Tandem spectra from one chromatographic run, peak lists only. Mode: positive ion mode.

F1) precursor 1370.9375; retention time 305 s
414.296:14 415.297:3 430.299:6 432.310:20 433.315:6 448.304:6 450.264:3 450.320:25 451.325:7 466.322:8 467.330:5 470.288:95 470.392:7 471.214:4 471.290:29 472.188:5 472.300:100 473.304:26 474.310:6 475.342:18 476.335:4 900.643:3 921.616:9 922.619:7 924.663:4 925.657:4

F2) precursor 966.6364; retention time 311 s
339.268:7 383.336:5 401.340:13 412.283:5 414.298:100 415.303:29 416.304:6 430.293:4 432.309:34 433.311:10 450.318:12 451.325:4 462.264:5 464.283:7 466.318:3 472.296:4 482.343:4 487.303:5 488.300:3

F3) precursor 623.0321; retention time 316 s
125.990:4 184.074:3 204.976:5 247.934:4 267.942:4 269.936:5 274.928:3 287.947:4 289.944:6 290.925:6 329.954:5 331.954:16 333.953:5 351.958:8 352.950:4 353.956:7 373.962:5 391.973:4 393.970:22 395.965:7 413.980:17 415.970:14 455.985:15 457.984:8 475.990:26 477.988:35 478.990:6 496.000:4 540.007:100 541.011:17 558.014:28 559.020:6 623.032:96

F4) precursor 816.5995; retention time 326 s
252.267:4 282.278:100 283.281:19 300.288:22 301.291:4

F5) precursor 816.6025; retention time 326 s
252.269:4 282.278:100 283.281:20 300.288:20 301.291:4

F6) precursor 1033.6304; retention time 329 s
184.073:47 365.310:4 383.333:9 399.313:3 401.338:29 402.342:8 441.340:4 457.230:8 459.343:14 460.344:4 462.264:8 463.286:74 464.290:24 465.288:6 481.297:100 482.297:39 483.292:10 494.321:26 495.330:7 499.301:5 516.304:32 517.307:12 518.302:5 539.301:6

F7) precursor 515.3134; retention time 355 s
104.107:29 146.982:12 313.272:15 459.246:100 460.251:8 478.327:4

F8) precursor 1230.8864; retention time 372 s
146.983:4 184.073:14 597.496:4 721.477:16 722.480:9 778.536:5 780.552:100 781.554:51 782.560:20 786.600:3

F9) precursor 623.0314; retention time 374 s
184.072:23 204.976:3 245.940:3 269.941:3 283.017:4 287.947:5 289.914:3 289.941:5 290.927:5 291.937:7 292.922:3 329.958:5 331.949:14 333.943:7 339.292:6 349.969:4 351.962:10 353.966:4 373.964:7 393.971:23 395.965:5 413.980:15 414.951:3 415.961:11 455.984:19 457.973:6 475.992:20 477.988:38 478.980:4 540.007:100 541.006:14 557.903:3 558.013:31 559.024:8 621.324:4 623.028:83

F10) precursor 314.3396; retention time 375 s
119.079:5 126.059:5 166.081:4 182.191:4 215.183:5 218.190:4 228.958:4 247.170:4 296.324:100 297.327:25 298.336:10

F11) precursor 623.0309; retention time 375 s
125.995:4 184.075:50 245.938:4 269.942:5 283.026:4 287.944:5 289.937:8 290.924:6 291.932:6 309.948:4 311.946:4 331.956:13 333.946:4 351.958:9 352.945:5 353.955:6 363.255:4 363.287:6 393.973:21 395.969:6 411.981:4 413.973:18 414.957:4 415.971:17 455.985:22 456.989:5 457.980:5 475.989:24 477.984:36 478.963:4 478.992:5 540.005:100 541.011:16 558.013:35 559.015:4 623.033:94

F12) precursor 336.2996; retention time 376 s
95.091:3 122.964:2 126.043:3 126.064:3 139.073:14 153.057:5 168.982:3 191.033:3 234.931:3 266.276:7 267.286:3 281.307:3 284.205:2 308.306:6 336.295:100

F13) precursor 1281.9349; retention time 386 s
104.107:5 184.073:100 185.076:6 524.369:55 525.373:19 546.345:6 758.568:57 759.572:20 760.583:6 780.551:8 781.534:4 1281.948:16

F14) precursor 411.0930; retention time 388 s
104.106:6 125.000:9 149.138:7 151.011:5 159.109:8 162.979:7 163.016:13 168.057:6 169.056:5 184.074:16 215.055:6 216.940:5 216.975:5 223.066:7 225.045:31 225.161:6 226.042:21 227.043:43 228.029:14 229.035:5 264.273:5 285.023:5 300.058:6 301.042:7 301.068:11 302.045:6 319.200:5 321.220:9 323.208:6 337.202:45 339.224:7 343.186:12 355.221:10 359.245:6 361.202:5 411.093:100

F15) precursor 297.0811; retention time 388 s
95.077:7 111.053:6 149.106:6 207.002:7 219.164:7 225.043:62 226.038:9 227.021:16 229.014:7 248.966:9 265.012:12 266.965:9 266.998:56 268.004:20 268.991:11 281.047:36 282.978:16 283.032:100 284.028:22 285.033:16 286.016:7

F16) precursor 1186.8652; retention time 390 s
146.981:4 184.076:11 597.487:7 721.474:18 722.480:9 778.539:4 780.389:4 780.550:100 781.557:46 782.554:13 783.570:5

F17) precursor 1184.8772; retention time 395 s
146.982:5 184.075:7 597.483:6 721.477:17 722.480:8 778.530:3 780.550:100 781.554:45 782.561:15 783.568:4

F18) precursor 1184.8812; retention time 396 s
146.984:8 184.042:4 184.072:16 597.480:10 598.485:7 721.483:21 722.477:9 723.474:4 778.537:4 780.555:100 781.553:48 782.567:18 783.557:5

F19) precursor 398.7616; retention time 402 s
124.996:6 163.017:16 181.025:4 184.068:6 199.074:7 317.183:4 319.196:18 320.192:6 331.216:8 335.189:5 337.203:100 338.206:21 339.211:11 341.202:3 355.216:13 360.223:5

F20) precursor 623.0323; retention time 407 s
184.073:19 185.078:4 204.973:5 269.948:6 287.953:4 289.945:8 291.936:3 309.955:5 311.950:8 329.962:4 331.956:13 333.940:3 351.967:7 353.958:8 371.971:5 391.972:4 393.969:19 394.967:4 395.967:6 413.972:18 415.971:15 416.959:4 455.987:17 457.986:6 475.998:22 477.994:33 478.988:9 539.895:4 540.006:97 541.016:10 542.008:4 557.950:5 558.018:29 559.020:5 602.031:4 623.032:100

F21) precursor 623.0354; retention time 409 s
184.073:17 266.915:5 274.932:4 287.948:4 289.945:5 290.928:6 307.946:4 331.954:8 333.955:5 349.950:4 351.955:7 353.954:5 371.965:5 393.969:25 411.979:6 413.984:15 414.987:4 415.973:12 455.989:23 457.982:10 475.991:20 477.919:6 477.988:49 478.980:10 539.886:7 540.007:100 540.996:9 541.012:10 558.015:36 559.027:4 619.435:5 620.439:5 623.032:100

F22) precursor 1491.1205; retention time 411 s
184.072:100 185.077:6 186.080:5 366.148:4 512.197:3 706.517:3 732.556:49 733.456:4 733.552:17 734.569:7 754.518:3 756.522:3 758.573:60 759.473:4 759.577:26 760.584:5 761.592:4 772.591:5 780.547:19 781.559:8 782.567:4 787.607:3 808.595:4 1488.126:4 1489.077:5 1491.123:30

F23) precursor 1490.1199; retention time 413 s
184.074:100 185.082:4 512.190:4 729.515:3 730.541:3 732.554:40 733.567:21 734.540:7 734.574:7 746.572:3 758.381:3 758.571:56 759.578:20 760.565:7 772.596:5 780.452:4 780.539:14 781.491:3 781.568:10 782.553:3 808.572:4 809.579:4

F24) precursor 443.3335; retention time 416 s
114.066:3 125.002:3 159.025:4 174.119:3 184.074:14 188.057:4 189.168:5 249.098:3 308.129:4 331.202:5 337.210:13 338.220:4 443.334:100

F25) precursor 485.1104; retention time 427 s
109.103:1 147.119:1 168.056:1 169.033:1 184.072:6 223.022:1 223.061:5 224.061:3 225.047:12 226.048:4 226.995:1 227.039:8 228.043:3 229.027:2 263.042:6 264.059:1 281.054:1 283.040:2 285.016:1 286.997:2 299.060:7 300.018:2 300.060:6 301.058:13 302.019:1 302.058:4 303.045:1 305.019:1 319.107:6 320.112:1 324.067:1 357.071:2 358.075:1 375.169:8 376.181:1 485.110:100

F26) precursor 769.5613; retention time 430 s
146.981:8 184.073:100 185.076:6 198.089:7 597.486:6 721.474:8 722.486:3 758.570:11 759.579:4

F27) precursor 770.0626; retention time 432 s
146.982:8 184.073:100 185.076:5 198.089:9 597.484:7 721.475:7 722.484:4 758.571:11 759.569:5

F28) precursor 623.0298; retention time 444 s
184.067:5 224.991:4 226.965:4 267.946:3 269.937:4 287.957:6 289.944:8 290.927:5 311.945:6 331.952:16 333.945:6 351.956:10 353.959:7 371.971:4 373.957:6 393.897:3 393.971:31 395.958:10 413.973:13 414.960:4 415.976:14 434.969:4 435.992:3 455.994:15 456.997:4 457.913:4 457.986:6 475.997:14 477.001:4 477.985:33 478.991:6 540.010:92 540.988:6 558.009:25 559.001:4 623.028:100

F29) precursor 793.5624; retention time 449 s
146.982:10 184.073:100 185.077:5 597.482:5 651.530:7 652.533:4 721.481:6 780.555:11 781.559:4

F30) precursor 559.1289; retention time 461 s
184.075:1 223.061:2 224.063:1 225.043:3 226.044:1 227.038:2 268.969:1 283.048:1 285.000:2 286.012:1 287.006:2 299.063:2 300.058:1 301.059:3 302.062:1 303.048:1 304.017:1 305.014:1 356.061:1 357.072:2 358.069:1 359.064:1 361.012:1 375.077:1 559.130:100

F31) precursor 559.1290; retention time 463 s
184.068:5 223.051:2 224.059:2 225.027:2 225.058:7 227.015:2 227.039:4 286.004:3 287.003:4 299.060:7 301.052:5 305.011:3 357.047:5 373.094:2 559.127:100

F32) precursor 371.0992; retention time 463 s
159.076:4 167.055:14 174.000:4 213.147:4 225.054:4 267.007:17 267.968:6 268.005:5 268.951:8 268.980:12 270.982:4 281.053:6 283.024:9 283.052:6 285.009:100 286.012:12 287.002:8 287.986:4 299.018:9 299.057:24 300.052:12 303.023:22 304.018:10 305.013:6 355.044:5

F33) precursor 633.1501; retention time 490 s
184.076:1 223.063:1 224.064:1 225.052:2 226.039:1 226.060:1 227.034:1 228.043:1 264.266:1 265.252:1 285.015:1 285.042:1 285.996:1 287.005:1 288.007:1 299.063:1 300.068:1 301.057:2 303.025:1 354.924:1 355.067:1 356.074:1 357.069:3 358.046:1 359.020:1 359.063:1 360.027:1 361.020:1 373.085:1 375.085:1 431.086:1 633.148:100

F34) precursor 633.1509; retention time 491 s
167.056:2 168.060:1 184.072:3 188.126:1 223.073:1 224.044:1 224.067:1 225.047:2 226.046:1 227.020:1 229.960:1 252.263:1 264.263:3 282.277:2 285.000:1 287.012:2 288.014:1 299.063:2 300.064:1 301.053:2 303.013:1 355.053:2 356.066:3 357.067:2 359.025:1 359.063:1 361.023:2 372.118:1 633.149:100

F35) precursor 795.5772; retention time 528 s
146.982:21 184.074:100 185.077:4 577.521:4 599.503:7 625.513:6 653.551:10 654.553:6 655.556:3 723.494:9 724.492:5 749.510:7 750.503:4 782.569:23 783.575:12 786.593:4 795.574:4

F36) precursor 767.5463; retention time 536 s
146.981:15 164.009:10 184.074:100 185.077:14 186.077:7 599.502:5 603.533:4 623.504:8 624.501:5 625.519:7 627.531:5 629.549:5 693.451:4 709.481:4 711.479:3 723.491:7 724.517:5 752.508:6 756.552:5 760.586:6 763.601:3 764.497:3 767.546:6

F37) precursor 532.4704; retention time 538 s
250.191:4 253.100:4 379.230:4 532.466:100

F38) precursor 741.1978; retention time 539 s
146.982:5 149.044:10 167.056:59 168.059:6 184.075:60 221.087:3 225.045:24 226.042:5 227.037:3 239.095:36 240.097:9 241.094:4 281.053:13 285.006:12 286.011:4 299.062:100 300.060:24 301.059:17 303.013:4 341.025:5 344.974:19 345.973:4 355.073:12 356.069:5 359.028:56 360.027:15 361.025:8 415.041:13 416.031:4 417.037:5 429.087:6 503.097:4 603.535:21 604.541:4

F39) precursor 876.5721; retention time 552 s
107.090:4 146.983:78 147.989:5 167.048:4 167.065:8 184.077:10 233.192:5 242.092:5 265.253:4 415.029:4 416.026:4 465.242:4 467.251:8 528.355:5 603.453:4 603.541:20 604.538:7 605.557:7 619.476:5 623.517:4 625.517:51 626.459:4 626.514:25 627.522:8 695.516:4 723.501:4 749.378:7 749.506:55 750.502:23 751.526:6 782.528:4 808.396:6 808.583:100 809.589:56 810.585:29 811.611:9

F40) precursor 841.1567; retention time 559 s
146.983:19 184.075:83 185.078:12 186.076:6 577.516:4 599.504:7 600.507:3 657.503:3 723.498:7 724.508:5 782.495:4 782.559:11 783.578:6 839.212:3 841.156:100

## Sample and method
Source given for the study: animalia
Acquired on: maXis
Preparation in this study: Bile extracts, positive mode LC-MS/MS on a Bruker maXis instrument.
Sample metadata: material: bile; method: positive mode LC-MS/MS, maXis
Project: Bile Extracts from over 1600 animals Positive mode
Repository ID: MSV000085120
